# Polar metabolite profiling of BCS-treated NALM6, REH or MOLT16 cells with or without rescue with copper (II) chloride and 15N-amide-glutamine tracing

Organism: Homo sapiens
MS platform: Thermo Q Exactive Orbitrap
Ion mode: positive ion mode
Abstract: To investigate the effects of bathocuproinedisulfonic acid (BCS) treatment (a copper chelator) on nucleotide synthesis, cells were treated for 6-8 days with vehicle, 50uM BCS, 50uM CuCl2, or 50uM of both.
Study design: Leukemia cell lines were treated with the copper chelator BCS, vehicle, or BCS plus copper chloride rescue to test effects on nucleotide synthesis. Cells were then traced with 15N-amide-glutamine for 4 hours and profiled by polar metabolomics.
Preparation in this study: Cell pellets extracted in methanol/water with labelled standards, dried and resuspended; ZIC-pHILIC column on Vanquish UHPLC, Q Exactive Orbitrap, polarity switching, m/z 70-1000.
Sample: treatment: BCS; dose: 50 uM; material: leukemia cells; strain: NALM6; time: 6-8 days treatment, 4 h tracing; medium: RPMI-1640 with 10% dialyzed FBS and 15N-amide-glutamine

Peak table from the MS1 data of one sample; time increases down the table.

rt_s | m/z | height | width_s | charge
1179 | 608.776 | 1.8e5 | 13 | -
1179 | 692.779 | 1.8e5 | 9 | -
1179 | 608.803 | 1.8e5 | 10 | -
1179 | 546.805 | 1.7e5 | 9 | -
1179 | 674.742 | 1.5e5 | 12 | -
1179 | 648.818 | 1.4e5 | 9 | -
1179 | 542.858 | 1.3e5 | 12 | -
1179 | 652.764 | 1.3e5 | 12 | -
1179 | 754.777 | 1.2e5 | 6 | -
1179 | 736.748 | 9.7e4 | 8 | -
1179 | 276.194 | 9.5e4 | 37 | -
1179 | 780.707 | 9.0e4 | 7 | -
1179 | 776.761 | 8.7e4 | 9 | -
1179 | 330.875 | 8.7e4 | 11 | -
1179 | 436.839 | 8.3e4 | 11 | -
1179 | 820.728 | 7.5e4 | 10 | -
1179 | 832.755 | 6.9e4 | 8 | -
1179 | 398.844 | 6.1e4 | 9 | -
1179 | 112.039 | 6.1e4 | 30 | -
1179 | 180.087 | 5.7e4 | 32 | -
1179 | 639.799 | 5.6e4 | 6 | -
1179 | 120.089 | 5.5e4 | 33 | -
1181 | 226.180 | 5.3e5 | 46 | -
1181 | 334.873 | 4.1e5 | 12 | -
1181 | 418.855 | 2.8e5 | 14 | -
1181 | 524.821 | 2.2e5 | 11 | -
1181 | 399.249 | 2.1e5 | 43 | -
1181 | 480.856 | 1.8e5 | 12 | -
1181 | 502.838 | 1.7e5 | 12 | -
1181 | 312.891 | 1.7e5 | 17 | -
1181 | 564.837 | 1.5e5 | 11 | -
1181 | 268.901 | 1.4e5 | 14 | -
1181 | 730.738 | 1.1e5 | 9 | -
1181 | 480.792 | 6.2e4 | 9 | -
1181 | 245.193 | 5.7e4 | 32 | -
1181 | 464.817 | 5.5e4 | 6 | -
1182 | 478.793 | 4.8e5 | 12 | -
1182 | 584.757 | 2.5e5 | 9 | -
1182 | 518.786 | 2.3e5 | 11 | -
1182 | 163.112 | 1.7e5 | 42 | -
1182 | 144.921 | 1.5e5 | 11 | -
1182 | 186.918 | 1.5e5 | 15 | -
1182 | 624.773 | 1.4e5 | 8 | -
1182 | 690.717 | 1.3e5 | 8 | -
1182 | 686.771 | 1.3e5 | 9 | -
1182 | 646.756 | 1.3e5 | 8 | -
1182 | 708.754 | 1.3e5 | 9 | -
1182 | 562.775 | 1.2e5 | 9 | -
1182 | 228.909 | 1.2e5 | 17 | -
1182 | 624.746 | 9.7e4 | 9 | -
1182 | 748.769 | 9.3e4 | 9 | -
1182 | 770.753 | 9.2e4 | 6 | -
1182 | 668.741 | 9.0e4 | 8 | -
1182 | 854.734 | 6.9e4 | 8 | -
1182 | 172.141 | 6.8e4 | 32 | -
1182 | 163.039 | 6.6e4 | 29 | -
1182 | 814.720 | 6.4e4 | 6 | -
1182 | 752.716 | 5.6e4 | 6 | -
1184 | 434.829 | 2.0e5 | 12 | -
1184 | 456.811 | 1.7e5 | 11 | -
1184 | 600.732 | 1.6e5 | 11 | -
1184 | 496.830 | 1.6e5 | 11 | -
1184 | 540.795 | 1.3e5 | 9 | -
1184 | 602.794 | 1.3e5 | 9 | -
1184 | 680.762 | 1.1e5 | 11 | -
1184 | 518.812 | 1.1e5 | 12 | -
1184 | 414.819 | 1.1e5 | 8 | -
1184 | 558.828 | 1.1e5 | 12 | -
1184 | 664.792 | 9.9e4 | 11 | -
1184 | 724.729 | 9.6e4 | 8 | -
1184 | 640.747 | 9.4e4 | 11 | -
1184 | 202.918 | 8.0e4 | 15 | -
1184 | 196.938 | 7.9e4 | 18 | -
1184 | 706.692 | 7.5e4 | 9 | -
1184 | 746.714 | 7.5e4 | 9 | -
1184 | 786.728 | 7.3e4 | 8 | -
1184 | 139.018 | 6.7e4 | 29 | -
1184 | 640.721 | 6.5e4 | 12 | -
1184 | 970.660 | 5.9e4 | 11 | -
1185 | 494.768 | 4.0e5 | 12 | -
1185 | 350.846 | 2.7e5 | 14 | -
1185 | 308.855 | 1.9e5 | 17 | -
1185 | 534.761 | 1.8e5 | 9 | -
1185 | 328.864 | 1.4e5 | 18 | -
1185 | 702.746 | 1.3e5 | 8 | -
1185 | 374.826 | 1.2e5 | 11 | -
1185 | 144.923 | 1.2e5 | 11 | -
1185 | 578.750 | 1.1e5 | 11 | -
1185 | 618.764 | 1.1e5 | 9 | -
1185 | 430.793 | 1.0e5 | 12 | -
1185 | 662.730 | 1.0e5 | 9 | -
1185 | 580.811 | 9.8e4 | 12 | -
1185 | 412.846 | 8.6e4 | 12 | -
1185 | 678.702 | 8.2e4 | 17 | -
1185 | 684.710 | 7.8e4 | 12 | -
1185 | 802.703 | 7.2e4 | 9 | -
1185 | 722.666 | 7.0e4 | 11 | -
1187 | 428.794 | 4.7e5 | 14 | -
1187 | 472.785 | 1.4e5 | 14 | -
1187 | 616.702 | 1.4e5 | 12 | -
1187 | 390.800 | 1.4e5 | 15 | -
1187 | 550.736 | 1.2e5 | 12 | -
1187 | 596.786 | 1.0e5 | 15 | -
1187 | 718.721 | 1.0e5 | 11 | -
1187 | 556.765 | 9.7e4 | 11 | -
1187 | 594.724 | 8.8e4 | 11 | -
1187 | 496.766 | 8.7e4 | 12 | -
1187 | 756.673 | 8.3e4 | 9 | -
1187 | 160.893 | 8.3e4 | 17 | -
1187 | 740.703 | 7.0e4 | 6 | -
1187 | 700.685 | 6.2e4 | 17 | -
1187 | 240.886 | 6.1e4 | 15 | -
1188 | 388.802 | 6.4e5 | 17 | -
1188 | 510.741 | 3.5e5 | 14 | -
1188 | 123.040 | 2.9e5 | 43 | -
1188 | 164.067 | 2.3e5 | 32 | -
1188 | 488.760 | 1.6e5 | 17 | -
1188 | 450.803 | 1.5e5 | 17 | -
1188 | 512.804 | 1.2e5 | 18 | -
1188 | 634.739 | 1.1e5 | 15 | -
1188 | 696.737 | 1.1e5 | 17 | -
1188 | 534.787 | 1.0e5 | 12 | -
1188 | 572.740 | 9.7e4 | 11 | -
1188 | 656.722 | 9.3e4 | 11 | -
1188 | 156.945 | 9.1e4 | 18 | -
1188 | 227.183 | 8.6e4 | 34 | -
1188 | 610.695 | 8.2e4 | 14 | -
1188 | 162.076 | 6.5e4 | 34 | -
1188 | 818.678 | 6.4e4 | 11 | -
1188 | 780.720 | 5.7e4 | 9 | -
1190 | 143.040 | 2.8e5 | 30 | -
1190 | 366.820 | 2.7e5 | 17 | -
1190 | 324.829 | 2.5e5 | 17 | -
1190 | 202.892 | 1.9e5 | 18 | -
1190 | 574.803 | 1.1e5 | 18 | -
1190 | 632.677 | 1.1e5 | 15 | -
1190 | 161.050 | 1.0e5 | 37 | -
1190 | 566.706 | 9.4e4 | 15 | -
1190 | 672.696 | 9.3e4 | 14 | -
1190 | 125.071 | 9.2e4 | 36 | -
1190 | 694.675 | 7.0e4 | 15 | -
1190 | 796.694 | 6.4e4 | 12 | -
1191 | 444.769 | 3.2e5 | 17 | -
1191 | 526.716 | 2.5e5 | 15 | -
1191 | 80.954 | 1.9e5 | 20 | -
1191 | 163.133 | 1.4e5 | 36 | -
1191 | 590.778 | 1.4e5 | 14 | -
1191 | 612.756 | 1.3e5 | 15 | -
1191 | 734.695 | 1.2e5 | 14 | -
1191 | 712.712 | 1.2e5 | 14 | -
1191 | 550.761 | 1.1e5 | 15 | -
1191 | 244.883 | 1.1e5 | 18 | -
1191 | 428.819 | 1.0e5 | 17 | -
1191 | 446.767 | 9.8e4 | 15 | -
1191 | 512.740 | 7.8e4 | 15 | -
1191 | 588.715 | 7.5e4 | 14 | -
1191 | 368.818 | 6.5e4 | 15 | -
1191 | 176.867 | 6.3e4 | 11 | -
1191 | 710.650 | 6.1e4 | 14 | -
1193 | 466.777 | 2.0e5 | 15 | -
1193 | 344.838 | 1.4e5 | 15 | -
1193 | 750.665 | 1.4e5 | 12 | -
1193 | 329.003 | 1.3e5 | 37 | -
1193 | 160.895 | 1.2e5 | 17 | -
1193 | 566.732 | 1.1e5 | 14 | -
1193 | 648.650 | 1.0e5 | 14 | -
1193 | 528.714 | 1.0e5 | 14 | -
1193 | 688.666 | 7.3e4 | 12 | -
1193 | 251.185 | 6.9e4 | 36 | -
1193 | 834.653 | 6.4e4 | 14 | -
1193 | 176.883 | 5.8e4 | 11 | -
1194 | 340.802 | 2.6e5 | 14 | -
1194 | 282.145 | 1.6e5 | 21 | -
1194 | 406.774 | 1.3e5 | 15 | -
1194 | 130.050 | 1.3e5 | 42 | -
1194 | 160.896 | 1.1e5 | 15 | -
1194 | 650.714 | 1.1e5 | 14 | -
1194 | 429.239 | 8.6e4 | 18 | -
1194 | 630.729 | 7.0e4 | 14 | -
1194 | 278.828 | 5.8e4 | 8 | -
1196 | 404.776 | 4.9e5 | 15 | -
1196 | 382.794 | 3.2e5 | 12 | -
1196 | 260.857 | 2.5e5 | 14 | -
1196 | 161.905 | 1.9e5 | 17 | -
1196 | 628.731 | 1.6e5 | 12 | -
1196 | 444.794 | 1.6e5 | 12 | -
1196 | 180.872 | 1.5e5 | 12 | -
1196 | 476.717 | 1.5e5 | 11 | -
1196 | 528.779 | 1.5e5 | 15 | -
1196 | 360.812 | 1.5e5 | 11 | -
1196 | 160.908 | 1.1e5 | 17 | -
1196 | 850.621 | 8.0e4 | 9 | -
1196 | 116.071 | 7.3e4 | 36 | -
1196 | 812.669 | 7.2e4 | 11 | -
1196 | 262.855 | 5.8e4 | 12 | -
1196 | 468.775 | 5.6e4 | 12 | -
1196 | 125.038 | 5.5e4 | 32 | -
1197 | 420.750 | 3.8e5 | 12 | -
1197 | 460.743 | 2.6e5 | 14 | -
1197 | 542.690 | 2.1e5 | 12 | -
1197 | 422.748 | 1.2e5 | 11 | -
1197 | 384.792 | 1.2e5 | 12 | -
1197 | 728.686 | 1.1e5 | 12 | -
1197 | 666.688 | 1.1e5 | 12 | -
1197 | 438.722 | 7.3e4 | 8 | -
1197 | 178.880 | 7.2e4 | 14 | -
1197 | 582.681 | 6.4e4 | 14 | -
1197 | 772.647 | 6.1e4 | 12 | -
1197 | 642.642 | 6.0e4 | 9 | -
1197 | 620.660 | 6.0e4 | 8 | -
1197 | 626.669 | 6.0e4 | 12 | -
1197 | 302.808 | 5.9e4 | 11 | -
1197 | 536.683 | 5.8e4 | 6 | -
1197 | 462.767 | 5.7e4 | 9 | -
1197 | 768.639 | 5.6e4 | 9 | -
1199 | 544.753 | 1.7e5 | 11 | -
1199 | 436.724 | 1.6e5 | 9 | -
1199 | 482.751 | 1.6e5 | 11 | -
1199 | 606.753 | 1.4e5 | 11 | -
1199 | 195.123 | 1.3e5 | 39 | -
1199 | 582.706 | 1.3e5 | 9 | -
1199 | 560.724 | 1.1e5 | 6 | -
1199 | 766.640 | 1.1e5 | 11 | -
1199 | 682.658 | 8.6e4 | 8 | -
1199 | 170.118 | 8.0e4 | 34 | -
1199 | 218.891 | 7.8e4 | 14 | -
1199 | 544.689 | 7.5e4 | 12 | -
1199 | 788.621 | 6.8e4 | 12 | -
1199 | 546.752 | 6.6e4 | 9 | -
1199 | 782.614 | 6.5e4 | 8 | -
1199 | 372.750 | 6.4e4 | 6 | -
1199 | 624.721 | 6.1e4 | 8 | -
1199 | 598.681 | 6.0e4 | 6 | -
1199 | 746.661 | 6.0e4 | 8 | -
1199 | 697.685 | 5.7e4 | 8 | -
1699 | 1060.641 | 7.0e4 | 8 | -
1702 | 1061.644 | 5.7e4 | 5 | -
1712 | 1060.641 | 5.5e4 | 2 | -
